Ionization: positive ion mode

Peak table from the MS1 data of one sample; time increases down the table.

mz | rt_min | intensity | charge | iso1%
86.060 | 10.01 | 9.8e4 | - | -
350.088 | 10.01 | 6.6e4 | - | -
165.051 | 10.01 | 4.7e4 | - | -
195.003 | 10.03 | 1.6e5 | - | -
413.108 | 10.03 | 1.4e5 | - | -
166.064 | 10.03 | 1.4e5 | - | -
364.072 | 10.03 | 1.3e5 | - | -
166.078 | 10.03 | 1.2e5 | - | -
301.052 | 10.03 | 8.1e4 | - | -
148.109 | 10.03 | 7.2e4 | - | -
419.059 | 10.03 | 6.9e4 | - | -
489.114 | 10.05 | 1.9e5 | - | -
234.097 | 10.05 | 1.2e5 | - | -
251.185 | 10.05 | 1.1e5 | - | -
271.103 | 10.05 | 9.4e4 | - | -
491.032 | 10.05 | 7.2e4 | - | -
302.063 | 10.05 | 6.9e4 | - | -
166.014 | 10.05 | 6.2e4 | - | -
274.273 | 10.05 | 5.1e4 | - | -
395.096 | 10.05 | 4.4e4 | - | -
611.101 | 10.08 | 2.6e5 | - | -
180.080 | 10.08 | 1.7e5 | - | -
173.201 | 10.08 | 1.5e5 | - | -
392.170 | 10.08 | 1.1e5 | - | -
284.052 | 10.08 | 9.1e4 | - | -
244.190 | 10.08 | 9.1e4 | - | -
473.189 | 10.08 | 8.8e4 | - | -
398.082 | 10.08 | 8.7e4 | - | -
383.159 | 10.08 | 8.5e4 | - | -
263.087 | 10.08 | 7.5e4 | - | -
132.102 | 10.08 | 6.1e4 | - | -
98.984 | 10.10 | 3.4e5 | - | -
149.023 | 10.10 | 3.2e5 | - | -
396.093 | 10.10 | 1.4e5 | - | -
102.128 | 10.10 | 1.3e5 | - | -
74.060 | 10.10 | 9.9e4 | - | -
633.082 | 10.10 | 9.3e4 | - | -
279.159 | 10.10 | 9.3e4 | - | -
166.097 | 10.10 | 8.1e4 | - | -
320.073 | 10.10 | 5.8e4 | - | -
391.097 | 10.10 | 5.7e4 | - | -
72.044 | 10.10 | 5.6e4 | - | -
394.078 | 10.10 | 5.0e4 | - | -
450.018 | 10.13 | 2.9e5 | - | -
220.081 | 10.13 | 1.3e5 | - | -
167.068 | 10.13 | 9.8e4 | - | -
288.064 | 10.13 | 8.1e4 | - | -
161.165 | 10.13 | 7.2e4 | - | -
250.092 | 10.15 | 2.9e5 | - | -
339.103 | 10.15 | 8.3e4 | - | -
120.066 | 10.18 | 3.9e5 | - | -
773.150 | 10.18 | 6.9e4 | - | -
322.016 | 10.20 | 9.0e4 | - | -
105.110 | 10.20 | 6.8e4 | - | -
460.110 | 10.23 | 2.5e5 | - | -
80.973 | 10.23 | 7.9e4 | - | -
325.042 | 10.23 | 6.2e4 | - | -
311.094 | 10.23 | 5.7e4 | - | -
653.055 | 10.23 | 4.9e4 | - | -
421.335 | 10.23 | 4.6e4 | - | -
340.027 | 10.25 | 4.7e5 | - | -
125.071 | 10.25 | 3.0e5 | - | -
302.086 | 10.25 | 2.5e5 | - | -
791.152 | 10.25 | 2.0e5 | 1 | 37
755.139 | 10.25 | 1.9e5 | 1 | 34
158.154 | 10.25 | 1.6e5 | - | -
306.074 | 10.25 | 1.6e5 | - | -
130.055 | 10.25 | 1.2e5 | - | -
274.092 | 10.25 | 9.3e4 | - | -
184.338 | 10.25 | 8.6e4 | - | -
128.143 | 10.25 | 7.8e4 | - | -
128.071 | 10.25 | 7.1e4 | - | -
256.094 | 10.25 | 6.2e4 | - | -
443.103 | 10.25 | 5.7e4 | - | -
167.082 | 10.25 | 4.8e4 | - | -
137.065 | 10.25 | 4.6e4 | - | -
371.315 | 10.25 | 4.5e4 | - | -
422.035 | 10.28 | 3.2e5 | 1 | 14
405.008 | 10.28 | 3.2e5 | - | -
323.108 | 10.28 | 2.8e5 | 1 | 16
168.065 | 10.28 | 2.1e5 | - | -
224.128 | 10.28 | 1.3e5 | - | -
205.045 | 10.28 | 9.8e4 | - | -
183.811 | 10.28 | 9.3e4 | - | -
436.066 | 10.28 | 9.1e4 | - | -
319.088 | 10.28 | 9.1e4 | - | -
646.043 | 10.28 | 8.5e4 | - | -
380.099 | 10.28 | 8.0e4 | - | -
228.071 | 10.28 | 7.1e4 | - | -
315.058 | 10.28 | 6.8e4 | - | -
338.119 | 10.28 | 6.7e4 | - | -
143.056 | 10.28 | 5.7e4 | - | -
397.125 | 10.28 | 4.8e4 | - | -
144.066 | 10.30 | 4.2e5 | - | -
615.153 | 10.30 | 3.0e5 | - | -
122.096 | 10.30 | 2.9e5 | - | -
324.058 | 10.30 | 1.5e5 | - | -
132.121 | 10.30 | 1.5e5 | - | -
260.053 | 10.30 | 1.4e5 | - | -
126.055 | 10.30 | 1.1e5 | - | -
536.165 | 10.30 | 1.0e5 | - | -
813.133 | 10.30 | 9.9e4 | - | -
426.991 | 10.30 | 6.9e4 | - | -
113.046 | 10.30 | 6.6e4 | - | -
112.039 | 10.30 | 6.2e4 | - | -
158.081 | 10.30 | 6.2e4 | - | -
309.226 | 10.30 | 5.9e4 | - | -
185.091 | 10.30 | 5.9e4 | - | -
788.613 | 10.30 | 5.8e4 | - | -
164.128 | 10.30 | 5.2e4 | - | -
132.077 | 10.30 | 5.2e4 | - | -
292.102 | 10.30 | 5.0e4 | - | -
136.064 | 10.30 | 4.5e4 | - | -
293.097 | 10.33 | 2.6e5 | - | -
360.113 | 10.33 | 1.1e5 | - | -
187.065 | 10.33 | 1.0e5 | - | -
203.066 | 10.33 | 9.4e4 | - | -
184.102 | 10.33 | 9.1e4 | - | -
156.029 | 10.33 | 8.2e4 | - | -
348.070 | 10.33 | 8.0e4 | - | -
441.115 | 10.33 | 7.3e4 | - | -
216.050 | 10.33 | 4.9e4 | - | -
113.107 | 10.33 | 4.8e4 | - | -
170.117 | 10.33 | 4.4e4 | - | -
191.066 | 10.35 | 4.0e5 | - | -
230.065 | 10.35 | 3.4e5 | 1 | 12
652.051 | 10.35 | 2.1e5 | - | -
324.092 | 10.35 | 1.8e5 | - | -
446.094 | 10.35 | 1.4e5 | - | -
164.103 | 10.35 | 1.3e5 | - | -
310.112 | 10.35 | 1.2e5 | - | -
247.092 | 10.35 | 1.1e5 | - | -
412.088 | 10.35 | 8.1e4 | - | -
256.030 | 10.35 | 6.8e4 | - | -
422.109 | 10.35 | 5.8e4 | - | -
259.092 | 10.35 | 5.6e4 | - | -
87.055 | 10.35 | 5.4e4 | - | -
306.082 | 10.35 | 4.6e4 | - | -
287.086 | 10.35 | 4.4e4 | - | -
757.087 | 10.37 | 1.7e5 | - | -
298.077 | 10.37 | 5.5e4 | - | -
347.167 | 10.37 | 5.2e4 | - | -
262.150 | 10.37 | 5.1e4 | - | -
184.009 | 10.40 | 4.2e5 | - | -
174.040 | 10.40 | 4.0e5 | - | -
248.042 | 10.40 | 2.6e5 | - | -
248.076 | 10.40 | 2.0e5 | - | -
356.057 | 10.40 | 1.5e5 | - | -
127.061 | 10.40 | 1.3e5 | - | -
130.045 | 10.40 | 1.1e5 | - | -
856.123 | 10.40 | 9.6e4 | - | -
144.029 | 10.40 | 9.2e4 | - | -
160.060 | 10.40 | 9.2e4 | - | -
89.034 | 10.40 | 7.7e4 | - | -
148.055 | 10.40 | 7.5e4 | - | -
399.250 | 10.40 | 7.2e4 | - | -
266.106 | 10.40 | 6.1e4 | - | -
427.087 | 10.40 | 4.8e4 | - | -
423.092 | 10.40 | 4.4e4 | - | -
224.076 | 10.42 | 4.7e5 | - | -
235.092 | 10.42 | 4.3e5 | - | -
251.041 | 10.42 | 3.9e5 | - | -
208.044 | 10.42 | 2.9e5 | - | -
277.139 | 10.42 | 2.7e5 | - | -
272.087 | 10.42 | 1.7e5 | - | -
235.056 | 10.42 | 1.5e5 | - | -
275.086 | 10.42 | 1.4e5 | - | -
325.074 | 10.42 | 1.1e5 | - | -
418.138 | 10.42 | 1.1e5 | - | -
193.082 | 10.42 | 8.1e4 | - | -
256.263 | 10.42 | 7.5e4 | - | -
129.018 | 10.42 | 6.7e4 | - | -
459.113 | 10.42 | 6.7e4 | - | -
433.039 | 10.42 | 6.3e4 | - | -
250.044 | 10.42 | 5.8e4 | - | -
283.114 | 10.42 | 5.7e4 | - | -
118.050 | 10.42 | 4.8e4 | - | -
344.052 | 10.45 | 3.6e5 | - | -
218.077 | 10.45 | 3.0e5 | - | -
233.077 | 10.45 | 2.1e5 | - | -
292.113 | 10.45 | 1.6e5 | - | -
333.085 | 10.45 | 1.6e5 | - | -
130.055 | 10.45 | 1.4e5 | - | -
309.093 | 10.45 | 1.4e5 | - | -
148.067 | 10.45 | 1.0e5 | - | -
178.071 | 10.45 | 7.5e4 | - | -
215.066 | 10.45 | 6.9e4 | - | -
174.998 | 10.45 | 6.6e4 | - | -
360.025 | 10.45 | 5.8e4 | - | -
287.000 | 10.45 | 5.2e4 | - | -
451.049 | 10.45 | 5.1e4 | - | -
116.034 | 10.45 | 4.7e4 | - | -
310.086 | 10.45 | 4.6e4 | - | -
428.083 | 10.47 | 2.3e5 | - | -
278.086 | 10.47 | 2.2e5 | - | -
271.027 | 10.47 | 2.0e5 | - | -
424.088 | 10.47 | 1.8e5 | - | -
255.008 | 10.47 | 1.7e5 | - | -
277.103 | 10.47 | 1.1e5 | - | -
321.092 | 10.47 | 8.9e4 | - | -
260.076 | 10.47 | 8.8e4 | - | -
173.056 | 10.47 | 7.6e4 | - | -
447.054 | 10.47 | 6.5e4 | - | -
148.052 | 10.47 | 5.4e4 | - | -
253.066 | 10.47 | 5.3e4 | - | -
178.159 | 10.47 | 5.0e4 | - | -
401.060 | 10.47 | 5.0e4 | - | -
151.097 | 10.47 | 4.6e4 | - | -
442.099 | 10.50 | 3.4e5 | - | -
206.066 | 10.50 | 2.1e5 | - | -
232.140 | 10.50 | 2.0e5 | - | -
365.068 | 10.50 | 1.6e5 | - | -
345.115 | 10.50 | 9.5e4 | - | -
268.102 | 10.50 | 9.1e4 | - | -
236.076 | 10.50 | 7.8e4 | - | -
137.046 | 10.50 | 7.1e4 | - | -
187.071 | 10.52 | 1.8e5 | - | -
349.053 | 10.52 | 9.4e4 | - | -
129.077 | 10.52 | 6.4e4 | - | -
301.077 | 10.52 | 5.9e4 | - | -
70.065 | 10.52 | 5.9e4 | - | -
345.055 | 10.52 | 5.0e4 | - | -
224.018 | 10.52 | 4.6e4 | - | -
262.103 | 10.55 | 3.0e5 | - | -
276.082 | 10.55 | 2.6e5 | - | -
92.071 | 10.55 | 2.3e5 | - | -
88.112 | 10.55 | 1.4e5 | - | -
426.020 | 10.55 | 6.1e4 | - | -
221.077 | 10.57 | 3.5e5 | 1 | 8
204.050 | 10.57 | 1.4e5 | - | -
465.065 | 10.57 | 8.1e4 | - | -
830.674 | 10.57 | 7.3e4 | - | -
209.003 | 10.57 | 5.0e4 | - | -
146.165 | 10.60 | 1.9e5 | - | -
204.134 | 10.60 | 6.1e4 | - | -
414.076 | 10.60 | 4.5e4 | - | -
70.065 | 10.62 | 8.5e4 | - | -
263.108 | 10.62 | 6.0e4 | - | -
118.079 | 10.62 | 4.8e4 | - | -
231.011 | 10.65 | 3.2e5 | 1 | 8
319.160 | 10.65 | 7.3e4 | - | -
263.138 | 10.67 | 5.5e4 | - | -
290.145 | 10.70 | 1.8e5 | - | -
314.107 | 10.70 | 6.7e4 | - | -
333.066 | 10.70 | 4.8e4 | - | -
335.073 | 10.72 | 5.0e5 | 1 | 11
270.148 | 10.72 | 4.0e5 | 1 | 10
234.077 | 10.72 | 1.9e5 | - | -
357.055 | 10.72 | 1.1e5 | - | -
281.029 | 10.72 | 1.0e5 | - | -
285.093 | 10.72 | 7.6e4 | - | -
176.139 | 10.72 | 7.5e4 | - | -
164.055 | 10.72 | 7.4e4 | - | -
243.026 | 10.72 | 5.3e4 | - | -
473.264 | 10.72 | 4.4e4 | - | -
283.018 | 10.72 | 4.4e4 | - | -
232.043 | 10.75 | 4.2e5 | 1 | 10
248.087 | 10.75 | 2.4e5 | - | -
214.032 | 10.75 | 1.4e5 | - | -
367.093 | 10.75 | 1.2e5 | - | -
262.139 | 10.75 | 8.6e4 | - | -
244.066 | 10.75 | 8.3e4 | - | -
830.256 | 10.75 | 7.8e4 | - | -
338.076 | 10.75 | 6.7e4 | - | -
391.101 | 10.75 | 6.7e4 | - | -
387.070 | 10.75 | 6.2e4 | - | -
386.146 | 10.75 | 4.6e4 | - | -
244.079 | 10.77 | 4.0e5 | 1 | 10
230.027 | 10.77 | 1.8e5 | - | -
260.197 | 10.77 | 1.3e5 | - | -
304.161 | 10.77 | 8.4e4 | - | -
441.102 | 10.77 | 7.1e4 | - | -
482.996 | 10.77 | 7.0e4 | - | -
306.074 | 10.77 | 6.9e4 | - | -
194.118 | 10.80 | 1.3e5 | - | -
500.023 | 10.80 | 9.5e4 | - | -
198.097 | 10.80 | 5.7e4 | - | -
161.056 | 10.80 | 4.9e4 | - | -
188.067 | 10.80 | 4.5e4 | - | -
339.096 | 10.82 | 8.6e4 | - | -
246.001 | 10.82 | 7.0e4 | - | -
355.027 | 10.82 | 6.4e4 | - | -
141.066 | 10.82 | 4.9e4 | - | -
347.058 | 10.85 | 1.5e5 | - | -
247.042 | 10.85 | 1.4e5 | - | -
142.948 | 10.85 | 6.2e4 | - | -
150.998 | 10.85 | 5.6e4 | - | -
281.102 | 10.88 | 1.6e5 | - | -
418.058 | 10.88 | 1.3e5 | - | -
278.098 | 10.88 | 1.0e5 | - | -
489.085 | 10.90 | 1.4e5 | 1 | 22
149.056 | 10.90 | 1.1e5 | - | -
766.545 | 10.90 | 6.3e4 | - | -
115.061 | 10.90 | 5.5e4 | - | -
618.072 | 10.93 | 4.8e5 | - | -
706.081 | 10.93 | 4.0e5 | - | -
618.197 | 10.93 | 3.5e5 | - | -
830.341 | 10.93 | 1.8e5 | - | -
823.761 | 10.93 | 1.4e5 | - | -
823.594 | 10.93 | 1.4e5 | - | -
389.130 | 10.93 | 7.5e4 | - | -
617.947 | 10.95 | 4.4e5 | - | -
617.821 | 10.95 | 4.1e5 | 2 | 62
529.988 | 10.95 | 1.7e5 | - | -
710.034 | 10.95 | 1.5e5 | 1 | 48
907.643 | 10.95 | 9.7e4 | - | -
276.155 | 10.95 | 5.2e4 | - | -
706.224 | 10.98 | 3.6e5 | - | -
618.448 | 10.98 | 1.4e5 | - | -
905.916 | 10.98 | 1.3e5 | - | -
551.953 | 10.98 | 1.1e5 | - | -
988.313 | 10.98 | 8.0e4 | - | -
988.113 | 10.98 | 7.5e4 | - | -
725.924 | 10.98 | 6.7e4 | - | -
627.948 | 11.00 | 3.7e5 | 1 | 22
830.506 | 11.00 | 3.3e5 | - | -
567.969 | 11.00 | 1.1e5 | - | -
545.960 | 11.00 | 5.8e4 | - | -
170.118 | 11.00 | 4.5e4 | - | -
383.115 | 11.03 | 3.6e5 | - | -
705.938 | 11.03 | 3.2e5 | - | -
706.368 | 11.03 | 3.0e5 | - | -
245.076 | 11.03 | 2.2e5 | - | -
380.111 | 11.03 | 2.1e5 | 1 | 16
706.511 | 11.03 | 1.9e5 | - | -
823.427 | 11.03 | 1.2e5 | 2 | 129
907.734 | 11.03 | 9.0e4 | - | -
360.139 | 11.03 | 7.0e4 | - | -
824.095 | 11.03 | 6.8e4 | - | -
831.008 | 11.03 | 5.3e4 | - | -
227.054 | 11.03 | 5.2e4 | - | -
81.997 | 11.03 | 4.6e4 | - | -
342.102 | 11.05 | 3.6e5 | 1 | 12
546.999 | 11.05 | 2.2e5 | 1 | 23
273.037 | 11.05 | 2.1e5 | - | -
205.082 | 11.05 | 2.0e5 | - | -
525.030 | 11.05 | 2.0e5 | - | -
589.009 | 11.05 | 1.8e5 | 1 | 33
906.007 | 11.05 | 1.4e5 | - | -
230.066 | 11.05 | 1.2e5 | - | -
830.840 | 11.05 | 1.2e5 | - | -
163.071 | 11.05 | 1.0e5 | - | -
318.081 | 11.05 | 1.0e5 | - | -
182.045 | 11.05 | 7.8e4 | - | -
139.018 | 11.05 | 7.5e4 | - | -
987.912 | 11.05 | 7.3e4 | - | -
991.311 | 11.05 | 5.3e4 | - | -
213.094 | 11.05 | 4.4e4 | - | -
174.040 | 11.08 | 4.2e5 | 1 | 8
135.040 | 11.08 | 1.1e5 | - | -
200.055 | 11.08 | 1.0e5 | - | -
413.103 | 11.08 | 9.8e4 | 1 | 41
766.621 | 11.08 | 8.9e4 | - | -
768.005 | 11.08 | 8.2e4 | - | -
907.462 | 11.08 | 7.7e4 | - | -
618.573 | 11.08 | 7.6e4 | - | -
382.097 | 11.08 | 7.4e4 | - | -
823.258 | 11.08 | 6.8e4 | - | -
560.925 | 11.08 | 5.8e4 | - | -
274.055 | 11.08 | 5.4e4 | - | -
276.071 | 11.08 | 5.1e4 | - | -
218.066 | 11.08 | 4.9e4 | - | -
259.044 | 11.08 | 4.6e4 | - | -
128.034 | 11.08 | 4.4e4 | - | -
192.050 | 11.10 | 3.8e5 | - | -
225.072 | 11.10 | 2.9e5 | - | -
759.974 | 11.10 | 1.7e5 | 1 | 35
705.795 | 11.10 | 1.5e5 | - | -
907.370 | 11.10 | 1.2e5 | - | -
753.969 | 11.10 | 9.1e4 | - | -
294.081 | 11.10 | 8.4e4 | - | -
826.426 | 11.10 | 8.4e4 | - | -
907.553 | 11.10 | 8.2e4 | - | -
410.122 | 11.10 | 7.8e4 | - | -
601.952 | 11.10 | 7.3e4 | - | -
219.050 | 11.10 | 7.2e4 | - | -
184.009 | 11.10 | 6.4e4 | - | -
249.060 | 11.10 | 6.3e4 | - | -
320.097 | 11.10 | 5.5e4 | - | -
216.018 | 11.10 | 4.9e4 | - | -
905.826 | 11.13 | 1.5e5 | - | -
165.051 | 11.13 | 1.2e5 | - | -
706.653 | 11.13 | 1.1e5 | - | -
324.092 | 11.13 | 8.5e4 | - | -
708.079 | 11.13 | 8.3e4 | - | -
831.590 | 11.13 | 7.8e4 | 3 | 195
137.059 | 11.13 | 6.9e4 | - | -
289.074 | 11.13 | 5.5e4 | - | -
419.081 | 11.13 | 4.5e4 | - | -
619.821 | 11.15 | 2.1e5 | 2 | 58
617.696 | 11.15 | 1.5e5 | - | -
567.062 | 11.15 | 1.2e5 | - | -
200.040 | 11.15 | 1.2e5 | - | -
241.067 | 11.15 | 1.0e5 | - | -
766.929 | 11.15 | 9.8e4 | - | -
81.998 | 11.15 | 9.3e4 | - | -
766.466 | 11.15 | 9.2e4 | - | -
766.698 | 11.15 | 9.1e4 | - | -
184.140 | 11.15 | 7.1e4 | - | -
870.307 | 11.15 | 7.0e4 | - | -
